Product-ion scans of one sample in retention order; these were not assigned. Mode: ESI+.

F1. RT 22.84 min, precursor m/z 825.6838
strong (>30%): 184.0425 766.6957
medium (5-30%): 765.7045 796.0041 807.7753
weak (<5%): 764.7025

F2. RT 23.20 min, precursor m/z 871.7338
strong (>30%): 688.5790 812.6652
medium (5-30%): 597.5321 633.4677 687.8295 812.0191 813.6881 835.7534 854.2107
weak (<5%): 613.4850 836.7946

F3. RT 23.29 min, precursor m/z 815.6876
strong (>30%): 184.0685
medium (5-30%): 185.0333 186.0206 797.6971

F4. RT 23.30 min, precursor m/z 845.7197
strong (>30%): 816.0216 816.6981 836.5094 837.2386
medium (5-30%): 184.0888 461.4578 521.5905 530.2089 531.1765 607.5513 630.6719 631.6973 786.6949 807.0961 809.8243 827.7546
weak (<5%): 185.1513 504.2790 520.6704 522.4705 543.7065 612.9642 632.7704 635.4811 656.7986 657.9114 662.6647 683.7827 753.6142 754.4409 807.8112 810.6564

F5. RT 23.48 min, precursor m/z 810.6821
strong (>30%): 184.0733 626.5837 627.5880 750.5770 751.5803
medium (5-30%): 146.9818
weak (<5%): 124.9999

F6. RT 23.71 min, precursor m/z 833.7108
strong (>30%): 184.0732
weak (<5%): 124.9997

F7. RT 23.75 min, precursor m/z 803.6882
strong (>30%): 184.0688
medium (5-30%): 185.0533 784.8005 785.8011

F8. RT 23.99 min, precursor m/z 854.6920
strong (>30%): 184.0677
medium (5-30%): 185.0538 794.6836 795.7062
weak (<5%): 186.0851

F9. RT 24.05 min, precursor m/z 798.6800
strong (>30%): 184.0732
medium (5-30%): 185.0767 264.2684
weak (<5%): 125.0000

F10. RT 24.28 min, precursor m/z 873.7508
strong (>30%): 635.3750 690.3707 837.7073 854.8044 855.6844 856.5818
medium (5-30%): 184.1164 185.0796 397.1569 589.6139 590.4486 599.5436 617.4327 691.5670 711.7890 761.5208 813.7946 814.5660 815.6265 838.8436 839.6630 843.7219 844.5496 845.2062 853.5369
weak (<5%): 556.7078 558.8793 614.8666 615.5862 632.8151 705.5251 731.5413 749.7585 786.6609 811.6643 812.6456

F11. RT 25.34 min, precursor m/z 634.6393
strong (>30%): 265.3097 615.7382 616.6995
medium (5-30%): 266.2803 283.3104 603.7426 604.7084
weak (<5%): 282.2953

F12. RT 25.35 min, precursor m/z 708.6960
strong (>30%): 650.6472 690.6359 708.6953
medium (5-30%): 411.4429 632.6359 648.6666 662.4504 663.4695 673.6462 691.4590
weak (<5%): 309.3065 326.1625 381.2937 409.3184 450.8951 452.4302 520.4041 578.4505 603.5341 620.2767 623.2251 634.5596 636.2765 649.6752 651.6630 652.4799 689.6177 700.0807

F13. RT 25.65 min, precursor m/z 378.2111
strong (>30%): 360.2996 361.2058
medium (5-30%): 97.0477 99.0921 111.0999 113.0732 123.1357 137.1516 139.1370 141.1862 157.0942 195.1544 220.1243 248.1320 279.3088 290.2944 318.1878 319.2635 320.3601 332.3312 334.0856 336.0940 342.1963 343.2617 359.4079
weak (<5%): 109.1183 125.1647 206.1202 207.1795 249.2611 266.2539 267.2683 293.1187 302.8696 304.3212 316.2293

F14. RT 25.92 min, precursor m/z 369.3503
strong (>30%): 135.1255 147.1213 149.1647 161.1403 175.1462 189.1713 203.2041 215.1926 229.2017 233.2256 243.2217 257.2553 259.2644 273.2428 287.2899 351.2552
medium (5-30%): 95.1017 109.1413 121.0853 123.1550 163.1504 165.1725 191.1855 193.1951 205.2145 217.2369 245.2577 247.2493 271.2328 281.0675 285.2892 299.2620 309.0777 311.2068 313.2912 327.1397

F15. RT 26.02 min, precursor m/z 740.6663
strong (>30%): 440.4217 441.3812 522.5145 523.4754 722.7680
medium (5-30%): 439.4261 466.4503 467.4351 468.4279 469.4797 494.5013 495.4580 521.5244 550.5332 551.5214 578.5716 579.5574 704.7115 723.6782
weak (<5%): 465.3853 493.4435

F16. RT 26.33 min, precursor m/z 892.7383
strong (>30%): 547.4811 573.5057 875.7418 892.7286
medium (5-30%): 311.2643 317.2123 571.4998 593.5491 595.4702 597.4989 599.5270 619.5469 621.4886 857.7703
weak (<5%): 285.2220 545.5063 575.5107 577.4775 601.5205 623.5272 635.4805

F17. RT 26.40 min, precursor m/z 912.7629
strong (>30%): 601.5715 895.7504
medium (5-30%): 603.5793 877.7872
weak (<5%): 599.5454 613.5806 615.4791

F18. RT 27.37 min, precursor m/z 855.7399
strong (>30%): 599.5452 837.8016
medium (5-30%): 525.4733 543.5295 573.5283 743.7003
weak (<5%): 313.3175 577.5432 581.5219 600.3889 601.5160 615.5416 729.6631 757.6996 771.7061

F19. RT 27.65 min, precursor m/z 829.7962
strong (>30%): 523.4721 570.5463
medium (5-30%): 95.0851 225.2214 272.2959
weak (<5%): 96.1197 109.1009 360.0006

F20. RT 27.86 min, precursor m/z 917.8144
strong (>30%): 613.5617 633.4596 635.5955 647.5971 661.5707 857.7042 899.7790 900.7780
medium (5-30%): 537.4902 563.5528 577.7996 589.7466 591.6318 596.8521 603.6138 611.5724 619.5675 620.5949 621.3756 625.5768 636.6153 637.3962 644.7534 648.7208 683.6908 685.2902 691.7416 729.3809 731.5184 787.5859 881.5308 910.2526

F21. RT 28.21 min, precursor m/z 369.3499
strong (>30%): 135.1260 147.1473 149.1445 161.1514 175.1551 189.1703 203.1785 215.1889 219.2159 229.2136 233.2402 243.2228 257.2302 259.2558 273.2731 287.2709
medium (5-30%): 95.1065 109.1063 121.1165 163.1806 165.1416 177.1987 179.2168 187.2408 193.1998 201.1830 205.2226 217.1966 231.2025 245.2127 247.2254 261.2361 271.2268 285.2570 299.3274 313.2826

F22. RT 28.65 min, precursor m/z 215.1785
strong (>30%): 105.0299 119.0693 121.0576 133.0437 145.0293 159.1210 173.0856 187.1206
medium (5-30%): 81.0548 93.0237 107.1405 109.1382 131.0987 135.0835 147.1555
weak (<5%): 91.0270

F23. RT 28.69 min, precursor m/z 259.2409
strong (>30%): 133.0876 147.0936 149.1053 161.1220 175.1718 189.1524 203.1579
medium (5-30%): 81.0829 95.0863 105.1457 107.1249 109.0962 121.0918 123.1062 135.1266 151.1454 163.1428 165.1273 177.1523 217.2193 231.1870
weak (<5%): 148.0922 176.1169 191.1629

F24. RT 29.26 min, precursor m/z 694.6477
strong (>30%): 327.2490 694.6439
medium (5-30%): 309.2983 311.3036 397.3712 565.3448 634.5006 635.4314 636.4254 637.4415 659.1603 676.6614 677.5469 685.8497
weak (<5%): 395.2875 409.3520 464.3808 467.2615 509.3645 523.3325 549.5689 551.1931 563.5234 564.4052 581.4451 591.3069 606.4283 607.4923 609.3643 610.2621 620.3965 621.4669 633.8171 648.5272 658.2736 678.4581

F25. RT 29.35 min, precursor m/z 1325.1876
strong (>30%): 673.7474 674.7417 840.5891 917.1995 1020.1194 1195.6317 1198.5677 1203.7310 1265.3281 1268.1697 1288.9635 1290.1951 1295.3593 1307.7892
medium (5-30%): 445.4626 577.5433 582.4283 586.4709 624.5222 898.6110 908.9169 951.7874 955.7823 958.1074 1101.2838 1152.5040 1165.2427 1229.4170 1240.2795 1248.8934 1250.9960 1270.3029 1277.3328 1281.8276 1283.1718 1293.4545

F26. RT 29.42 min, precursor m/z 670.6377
strong (>30%): 283.3188 303.2046 369.3929 370.4096 371.4308 425.0845 652.7406 653.4984
medium (5-30%): 284.3567 295.2013 311.3500 312.3608 313.1163 366.8690 465.2804 523.6233 527.3140 537.8095 539.3505 541.3257 555.3301 566.4243 568.5992 582.3133 583.4978 596.3629 597.3720 610.4166 611.3589 612.2441 613.3081 625.0513 634.4403 635.3391 652.0954 662.2913

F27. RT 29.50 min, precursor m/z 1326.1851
strong (>30%): 671.8401 673.7777 674.7116 675.7971 1269.0359
medium (5-30%): 458.6690 551.5952 610.7133 646.5969 680.6035 767.7388 796.7383 832.7216 879.1672 929.1910 1021.9747 1063.8527 1098.1021 1154.5546 1186.9161 1206.8550 1241.5195 1244.3109 1250.5688 1251.9673 1266.4230 1267.1263 1279.0566 1280.2583 1281.9003 1282.6284 1284.5771 1290.5983 1295.3273 1308.3252
weak (<5%): 1267.9045

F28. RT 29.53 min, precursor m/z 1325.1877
strong (>30%): 673.7783 674.7070 683.4566 914.0301 991.0317 1040.9877 1226.8422 1264.3926 1265.2751 1267.2072 1295.5602 1307.5692
medium (5-30%): 383.9669 436.2714 503.5925 602.9534 690.5298 782.0363 837.7963 899.6315 911.9912 965.4654 993.6260 1056.3776 1087.5496 1113.2988 1164.0817 1187.9116 1209.2614 1266.0873 1267.9806 1270.2389 1274.8118 1290.0626 1291.6077 1306.5787

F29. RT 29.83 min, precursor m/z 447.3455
strong (>30%): 141.1008 142.1048 289.0571 290.1078 308.1730
medium (5-30%): 85.0636 86.1089 99.0925 148.9832 150.1044 307.1873 318.2646 363.0380 388.2177 390.2355 413.2622 429.6956 430.3741 431.3237
weak (<5%): 167.0741 389.2158 403.2452 405.1988 406.2396 412.2504

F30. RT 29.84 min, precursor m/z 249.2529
strong (>30%): 118.1243 132.1295
medium (5-30%): 231.1305

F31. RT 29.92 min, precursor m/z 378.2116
strong (>30%): 318.1227 319.2582 360.2771 361.2526
medium (5-30%): 99.0468 113.0903 137.1599 141.1632 157.1532 195.1619 196.1959 208.0793 231.1740 234.1992 248.2285 252.2386 278.1859 290.3443 293.2051 300.2799 315.0916 316.0819 320.2271 321.2186 332.2630 334.2675 335.2890 336.0942 337.2866 342.1855 343.2588 350.1072 363.3006
weak (<5%): 153.1124 219.1429 264.1141

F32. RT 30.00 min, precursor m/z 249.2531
strong (>30%): 132.1056
medium (5-30%): 118.1262 231.1428

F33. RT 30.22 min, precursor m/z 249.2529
strong (>30%): 132.1429
medium (5-30%): 118.1503 231.1584

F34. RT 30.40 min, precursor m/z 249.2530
strong (>30%): 132.1540
medium (5-30%): 118.0998 231.1566

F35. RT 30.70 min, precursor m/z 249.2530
strong (>30%): 132.0952
medium (5-30%): 118.0899 231.1352

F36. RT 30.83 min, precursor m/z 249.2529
strong (>30%): 118.1161 132.0746
medium (5-30%): 231.1093

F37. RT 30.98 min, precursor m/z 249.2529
strong (>30%): 132.1476
medium (5-30%): 118.1365 231.1550

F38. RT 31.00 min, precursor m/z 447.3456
strong (>30%): 141.0903 289.0727 290.1015 447.3505
medium (5-30%): 85.0899 149.1457 169.1192 307.1043 308.1759 363.1560 388.1065 412.2872 413.1490 430.3223 431.2047
weak (<5%): 318.1531 360.2533 371.2659 389.3424 390.0776 391.2354 403.2787

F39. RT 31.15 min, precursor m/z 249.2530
strong (>30%): 132.1389
medium (5-30%): 118.1116 231.1307
weak (<5%): 189.0586

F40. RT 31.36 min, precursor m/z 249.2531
strong (>30%): 118.1108 132.0849
medium (5-30%): 231.1382

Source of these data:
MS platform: LTQ Velos ETD
Study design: Plasma lipidomics (LC-MS/MS) of people in a rare undiagnosed disease network, their relatives and a reference population without known metabolic disease. The design supports comparing patient and family samples against reference individuals, with blanks and NIST plasma QCs monitoring data quality.
Run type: pooled QC
Method: LC-MS/MS lipidomics positive mode
Study: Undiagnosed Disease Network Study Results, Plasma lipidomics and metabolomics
